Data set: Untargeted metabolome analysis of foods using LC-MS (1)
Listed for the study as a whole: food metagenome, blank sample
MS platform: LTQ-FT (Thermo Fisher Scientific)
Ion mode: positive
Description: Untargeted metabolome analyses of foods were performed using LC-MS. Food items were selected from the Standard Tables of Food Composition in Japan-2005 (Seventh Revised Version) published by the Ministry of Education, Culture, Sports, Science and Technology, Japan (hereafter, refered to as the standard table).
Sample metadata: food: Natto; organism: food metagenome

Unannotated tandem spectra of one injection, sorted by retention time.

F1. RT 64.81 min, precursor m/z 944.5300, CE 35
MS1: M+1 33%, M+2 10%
strong (>30%): 913.399 881.498 831.118 813.206 708.086 583.871 437.269 423.058 345.319 270.153
medium (5-30%): 839.496 832.625 710.645 699.679 542.133 435.381

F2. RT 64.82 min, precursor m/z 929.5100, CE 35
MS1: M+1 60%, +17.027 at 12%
strong (>30%): 877.916 858.865 828.283 786.348 781.256 616.563
medium (5-30%): 911.783 908.560 893.571 863.351 836.601 812.562 797.133 612.150 605.372 599.556 548.169 504.068

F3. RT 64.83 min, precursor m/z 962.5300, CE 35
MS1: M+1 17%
strong (>30%): 930.516 889.044 877.212 874.633 644.994
medium (5-30%): 943.813 942.676 940.491 831.518 823.480 773.729 756.193 742.443 700.741 698.272 637.678 619.383 337.747

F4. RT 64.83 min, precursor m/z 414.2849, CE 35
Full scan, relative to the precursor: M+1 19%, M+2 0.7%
strong (>30%): 397.325 379.333
medium (5-30%): 396.252 378.668 361.306
weak (<5%): 305.236 304.299 287.295 285.231 260.217 259.171

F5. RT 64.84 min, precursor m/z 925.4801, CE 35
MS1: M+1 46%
strong (>30%): 835.264 817.760 727.294
medium (5-30%): 909.991 908.852 889.436 845.906 840.330 826.137 795.529 788.814 787.968 740.385 546.613 536.522 429.409 399.440
weak (<5%): 880.456

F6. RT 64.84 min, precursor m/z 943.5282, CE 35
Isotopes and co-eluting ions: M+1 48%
strong (>30%): 920.591 898.527 895.103 862.030 710.197
medium (5-30%): 925.901 916.472 915.613 897.912 870.541 864.198 850.722 831.478 787.728 779.147 706.514 654.508 639.023

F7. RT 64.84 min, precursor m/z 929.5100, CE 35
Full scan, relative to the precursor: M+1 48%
strong (>30%): 911.346 892.207 877.842 865.403 864.540 862.668 854.967 835.241 830.581 797.359 740.106 691.185 542.956 425.237 411.757
medium (5-30%): 849.786 807.036 647.062

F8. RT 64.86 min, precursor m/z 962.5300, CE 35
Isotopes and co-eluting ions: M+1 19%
strong (>30%): 813.569 713.537 643.359
medium (5-30%): 914.440

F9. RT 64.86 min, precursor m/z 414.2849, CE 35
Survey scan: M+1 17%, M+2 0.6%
strong (>30%): 397.190 379.277
medium (5-30%): 361.400
weak (<5%): 305.064 304.049 285.234 284.128 275.324 273.216

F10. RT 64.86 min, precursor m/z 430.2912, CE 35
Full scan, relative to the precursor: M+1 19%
strong (>30%): 412.264 313.253
medium (5-30%): 384.230 287.326
weak (<5%): 394.174 299.222 273.291

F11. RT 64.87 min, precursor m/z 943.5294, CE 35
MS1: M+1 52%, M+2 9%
strong (>30%): 926.126 922.780 915.780 907.208 903.212 819.736 812.165 802.347 798.273 786.303 779.723 776.832 774.009 767.139 751.967 719.820 682.109 680.556

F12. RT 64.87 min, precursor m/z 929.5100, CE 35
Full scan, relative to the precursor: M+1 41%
strong (>30%): 885.736 868.507 832.067 815.525 617.238 599.001
medium (5-30%): 908.013 873.232 832.942 782.312 666.991 622.897 416.420 272.055

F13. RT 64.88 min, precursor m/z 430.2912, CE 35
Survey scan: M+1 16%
strong (>30%): 412.244 384.255 313.263
medium (5-30%): 299.290 287.273

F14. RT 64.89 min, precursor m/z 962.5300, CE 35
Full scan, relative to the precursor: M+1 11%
strong (>30%): 923.146 888.818 874.365 762.288 739.517 700.120 647.545 349.157
medium (5-30%): 944.721 918.240 880.292 849.609 831.566 815.262 811.429 757.750 716.265 690.457

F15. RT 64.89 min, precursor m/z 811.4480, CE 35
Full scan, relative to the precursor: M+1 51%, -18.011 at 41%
strong (>30%): 613.487 455.408
medium (5-30%): 793.626 792.842 762.080 746.959 704.721 698.407 691.688 599.573 595.224 566.117 456.428 445.287 437.269 431.960 423.658 405.294

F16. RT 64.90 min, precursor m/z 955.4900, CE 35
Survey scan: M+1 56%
strong (>30%): 919.302 911.505 895.124 841.472 839.185 819.178 811.108 809.630 563.480 435.509
medium (5-30%): 921.580 896.826 840.249 742.603 725.502 542.329 519.282 441.027

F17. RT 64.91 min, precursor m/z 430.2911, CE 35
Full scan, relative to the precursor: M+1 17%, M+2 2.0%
strong (>30%): 412.255 313.292
medium (5-30%): 384.297 287.308
weak (<5%): 394.226 299.119

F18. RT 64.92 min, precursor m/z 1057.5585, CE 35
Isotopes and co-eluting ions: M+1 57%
strong (>30%): 1040.794 1025.290 960.603 854.437 786.359 752.375
medium (5-30%): 1039.474 1020.344 997.677 969.289 953.546 911.632 886.172 795.245 766.442 698.532 505.454 486.260

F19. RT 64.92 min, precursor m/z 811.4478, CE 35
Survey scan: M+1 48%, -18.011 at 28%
strong (>30%): 700.172 696.130 631.137 613.383 455.379 437.380
medium (5-30%): 800.970 794.703 778.827 754.803 692.239 599.446 585.676 540.374 483.390 436.737 423.105 405.440

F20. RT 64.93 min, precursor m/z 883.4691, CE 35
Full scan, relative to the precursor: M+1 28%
strong (>30%): 581.356 423.342
medium (5-30%): 839.946 821.791 743.695 740.728 729.312 685.373 594.812 509.280 349.357 328.166 314.754 271.104
weak (<5%): 839.008 717.594 426.358 377.351

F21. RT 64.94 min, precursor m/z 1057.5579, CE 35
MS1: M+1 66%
strong (>30%): 1020.612 1012.331 1008.266 991.873 950.620 935.051 925.365 923.433 912.492 910.179 879.527 797.381 780.271 736.138 685.515
medium (5-30%): 1039.774 992.878 949.461

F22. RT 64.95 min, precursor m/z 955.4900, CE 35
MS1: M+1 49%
strong (>30%): 939.087 933.153 927.528 881.981 868.128 835.091 797.004 737.761 707.615 629.132 587.286 535.582 511.196
medium (5-30%): 935.915 863.924 808.995 686.176 677.841

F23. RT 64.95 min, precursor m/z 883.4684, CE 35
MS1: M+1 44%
strong (>30%): 865.744 864.398 838.640 824.096 819.956 801.034 752.482 723.515 721.361 681.125 585.521 581.664 469.289 458.259 426.289 423.393 419.873 346.973

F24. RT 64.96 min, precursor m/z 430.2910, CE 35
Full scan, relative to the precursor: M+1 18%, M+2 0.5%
strong (>30%): 413.350 314.226 313.272
medium (5-30%): 412.279 385.254 384.243 288.325 286.683

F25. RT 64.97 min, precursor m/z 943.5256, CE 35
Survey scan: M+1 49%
strong (>30%): 925.563 852.368 821.006 777.465 773.779 687.756 671.149 669.601 664.254 635.247 619.056 601.236 583.475 556.458 425.344 424.684 423.719 303.016

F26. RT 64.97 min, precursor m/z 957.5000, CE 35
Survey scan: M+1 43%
strong (>30%): 939.430 826.616
medium (5-30%): 943.950 940.359 885.523 882.841 880.805 875.858 838.927 806.277 705.461 679.401 635.132 625.389 616.657 566.588 543.325 367.315

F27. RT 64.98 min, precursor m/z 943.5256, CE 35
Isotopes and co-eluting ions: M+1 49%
strong (>30%): 927.518 926.698 912.825 891.692 888.776 881.247 868.398 819.779 809.012 715.459 688.358 625.851
medium (5-30%): 857.947 823.016 766.609 731.075 542.505 286.789

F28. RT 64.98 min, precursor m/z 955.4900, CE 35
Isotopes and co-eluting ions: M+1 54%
strong (>30%): 937.044 928.248 676.960
medium (5-30%): 937.719 891.848 866.431 842.574 837.108 823.159 812.336 782.626 774.516 766.460 742.855 675.536 629.711 576.740 439.424

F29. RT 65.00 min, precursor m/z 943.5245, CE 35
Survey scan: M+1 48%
strong (>30%): 925.452 924.729 906.549 873.662 852.953 837.248 693.513 665.339 524.440 425.350
medium (5-30%): 886.632 797.716 794.645 767.795 724.978 707.439 636.398 430.067

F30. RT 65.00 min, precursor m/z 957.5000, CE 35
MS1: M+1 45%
strong (>30%): 947.478 921.288 883.932 829.750 810.775 760.245 753.927 668.416 663.638 519.037 508.363 480.582
medium (5-30%): 890.295 691.192 467.855 455.348 417.399 353.162
